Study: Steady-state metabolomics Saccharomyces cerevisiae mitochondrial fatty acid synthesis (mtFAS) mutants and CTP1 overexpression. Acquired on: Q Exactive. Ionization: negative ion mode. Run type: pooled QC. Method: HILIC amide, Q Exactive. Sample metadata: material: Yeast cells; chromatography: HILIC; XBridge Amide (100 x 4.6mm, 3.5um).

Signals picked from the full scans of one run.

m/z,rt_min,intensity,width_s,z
96.961,1.08,2.6e7,2,-
116.929,1.08,2.0e7,14,-
106.041,1.09,8.6e7,1,-
134.895,1.10,5.1e7,1,-
83.025,1.12,2.9e7,2,-
90.010,1.13,1.9e7,2,-
106.041,1.16,5.3e8,1,-
91.030,1.16,4.1e7,6,-
109.041,1.16,3.7e7,4,-
83.025,1.16,3.7e7,1,-
124.052,1.16,2.0e7,6,-
132.057,1.18,4.6e7,5,1
131.037,1.18,4.2e7,3,-
171.068,1.18,3.7e7,5,1
121.052,1.18,3.5e7,2,1
105.046,1.18,2.2e7,4,-
198.079,1.18,1.9e7,5,1
90.010,1.18,1.9e7,2,1
116.026,1.18,1.8e7,3,1
134.895,1.19,3.1e7,1,-
134.895,1.21,3.4e7,1,-
106.041,1.28,6.5e8,1,-
83.025,1.28,3.8e7,1,-
130.041,1.31,6.2e7,1,1
107.037,1.31,5.1e7,1,1
131.037,1.31,5.0e7,1,1
118.041,1.31,4.0e7,1,-
157.052,1.31,3.8e7,1,-
83.025,1.31,3.8e7,1,1
121.052,1.31,3.7e7,1,1
107.045,1.31,3.1e7,1,-
159.068,1.31,2.7e7,1,1
90.010,1.31,2.5e7,1,1
144.057,1.31,2.2e7,3,1
172.063,1.31,2.2e7,1,1
116.026,1.31,2.0e7,1,1
145.052,1.31,5.4e7,1,1
106.041,1.33,7.5e8,1,-
130.041,1.33,8.0e7,1,1
131.037,1.33,6.5e7,1,1
107.037,1.33,6.1e7,2,-
157.052,1.33,5.0e7,2,-
83.025,1.33,4.9e7,2,-
121.052,1.33,4.7e7,1,1
90.010,1.33,3.2e7,1,-
116.026,1.33,2.7e7,1,-
90.010,1.38,2.5e7,1,-
130.041,1.41,6.6e7,1,1
145.052,1.41,5.4e7,1,1
131.037,1.41,5.3e7,1,1
107.037,1.41,5.3e7,1,1
157.052,1.41,4.5e7,1,1
118.041,1.41,4.1e7,1,1
83.025,1.41,4.0e7,1,-
121.052,1.41,3.9e7,1,1
91.030,1.41,3.8e7,6,-
107.045,1.41,3.2e7,1,-
90.010,1.41,2.6e7,1,-
116.026,1.41,2.1e7,1,-
198.079,1.41,2.0e7,1,-
106.043,1.43,2.0e7,2,-
473.283,1.46,7.1e7,3,1
265.148,1.46,9.4e7,4,1
131.037,1.48,4.5e7,2,-
90.010,1.48,2.5e7,2,-
325.184,1.49,1.1e8,5,1
311.169,1.49,7.8e7,5,1
339.200,1.49,5.0e7,4,1
106.041,1.51,6.9e8,1,-
107.037,1.51,5.9e7,1,1
131.037,1.51,5.5e7,1,-
90.010,1.51,2.6e7,1,-
297.153,1.52,2.0e7,4,1
91.030,1.52,3.5e7,1,-
145.052,1.57,5.9e7,5,1
90.010,1.57,2.2e7,1,-
106.041,1.60,5.0e8,1,-
83.025,1.60,3.7e7,1,-
91.030,1.60,3.1e7,2,1
106.041,1.69,8.6e8,1,1
107.037,1.69,8.0e7,1,1
130.041,1.69,7.6e7,1,1
131.037,1.69,6.9e7,1,1
145.052,1.69,6.4e7,1,1
83.025,1.69,6.2e7,1,1
120.057,1.69,5.2e7,1,1
118.041,1.69,4.9e7,1,1
157.052,1.69,4.8e7,1,1
121.052,1.69,4.7e7,1,1
91.030,1.69,3.9e7,2,-
171.068,1.69,3.7e7,1,1
109.041,1.69,3.6e7,1,-
90.010,1.69,3.0e7,1,-
159.068,1.69,2.9e7,1,1
172.063,1.69,2.7e7,1,1
134.036,1.69,2.5e7,1,1
133.052,1.69,2.4e7,3,-
116.026,1.69,2.3e7,1,1
186.079,1.69,2.1e7,1,1
147.068,1.69,2.0e7,1,1
92.026,1.69,2.0e7,1,-
90.010,1.71,2.4e7,1,-
695.312,1.73,3.4e7,2,1
106.041,1.74,8.8e8,1,1
107.037,1.74,7.6e7,1,1
130.041,1.74,7.0e7,1,1
131.037,1.74,7.0e7,1,1
145.052,1.74,6.4e7,1,1
118.041,1.74,4.9e7,1,1
157.052,1.74,4.8e7,1,1
121.052,1.74,4.3e7,1,1
90.010,1.74,3.4e7,1,-
172.063,1.74,2.8e7,1,1
116.026,1.74,2.4e7,1,1
122.036,1.74,1.9e7,1,1
146.036,1.74,1.9e7,1,-
83.025,1.74,5.7e7,1,1
109.041,1.74,2.9e7,4,-
134.036,1.74,2.5e7,1,1
92.026,1.74,1.9e7,1,1
281.249,1.80,1.9e8,3,1
283.264,1.80,7.8e7,3,1
107.037,1.81,5.2e7,2,1
131.037,1.81,4.9e7,2,1
90.010,1.82,2.1e7,2,-
134.895,1.83,3.1e7,2,-
253.217,1.84,5.3e8,3,1
255.233,1.84,4.1e8,2,1
374.245,1.84,8.7e7,2,1
223.028,1.84,2.1e7,3,1
83.025,1.85,2.4e7,1,-
134.895,1.87,2.1e7,1,-
116.929,1.87,2.2e7,1,-
474.221,1.88,7.7e7,6,1
413.197,1.88,7.0e7,5,1
310.098,1.88,3.9e7,4,1
227.202,1.88,2.6e7,3,1
449.174,1.88,1.8e7,3,1
83.025,1.89,2.6e7,1,-
116.929,1.89,3.1e7,2,-
473.218,1.90,2.6e8,6,-
459.202,1.90,4.1e7,6,1
297.243,1.90,2.3e7,5,1
456.203,1.91,4.2e7,6,1
447.134,1.92,5.0e7,4,1
83.025,1.93,2.9e7,2,-
428.184,1.94,4.4e7,3,-
445.200,1.94,4.7e7,3,1
449.150,1.95,4.0e7,5,-
293.176,1.96,2.5e7,3,1
269.212,1.96,1.8e7,5,1
121.052,1.97,2.2e7,1,-
299.259,2.00,3.9e7,4,1
106.041,2.00,7.2e8,1,-
107.037,2.00,6.4e7,1,1
145.052,2.00,5.2e7,1,1
83.025,2.00,4.7e7,2,-
109.041,2.00,2.0e7,1,-
83.025,2.05,2.2e7,2,-
271.228,2.05,8.8e7,3,1
354.088,2.05,3.5e7,3,1
107.037,2.07,4.8e7,1,1
145.052,2.07,4.7e7,1,1
130.041,2.07,4.5e7,2,1
83.025,2.07,4.0e7,2,1
131.037,2.07,4.0e7,1,1
118.041,2.07,3.4e7,1,-
120.057,2.07,3.3e7,2,1
132.057,2.07,3.1e7,4,-
157.052,2.07,3.1e7,2,1
107.045,2.07,3.0e7,1,-
121.052,2.07,2.9e7,2,1
171.068,2.07,2.5e7,2,1
109.041,2.07,2.3e7,4,-
159.068,2.07,2.0e7,3,1
427.322,2.08,2.2e7,3,1
131.037,2.09,4.1e7,2,1
83.025,2.09,3.5e7,1,-
725.425,2.13,2.4e7,3,1
109.041,2.14,2.8e7,1,-
571.289,2.15,2.7e7,5,1
494.253,2.15,2.2e7,4,-
130.041,2.15,3.3e7,1,-
91.030,2.15,2.8e7,1,1
109.041,2.15,2.3e7,1,-
478.294,2.18,4.7e7,5,1
552.331,2.19,8.3e7,5,1
450.263,2.19,6.5e7,6,1
535.316,2.19,6.0e7,5,1
538.315,2.22,2.4e7,5,1
163.061,2.23,6.1e7,12,1
297.134,2.25,2.7e8,11,1
130.041,2.28,3.7e7,3,1
91.030,2.28,2.7e7,3,1
134.895,2.31,2.0e7,1,-
106.041,2.36,4.0e8,1,-
120.057,2.36,4.4e7,6,-
132.057,2.36,4.1e7,6,1
91.030,2.36,3.5e7,3,1
109.041,2.36,2.9e7,3,1
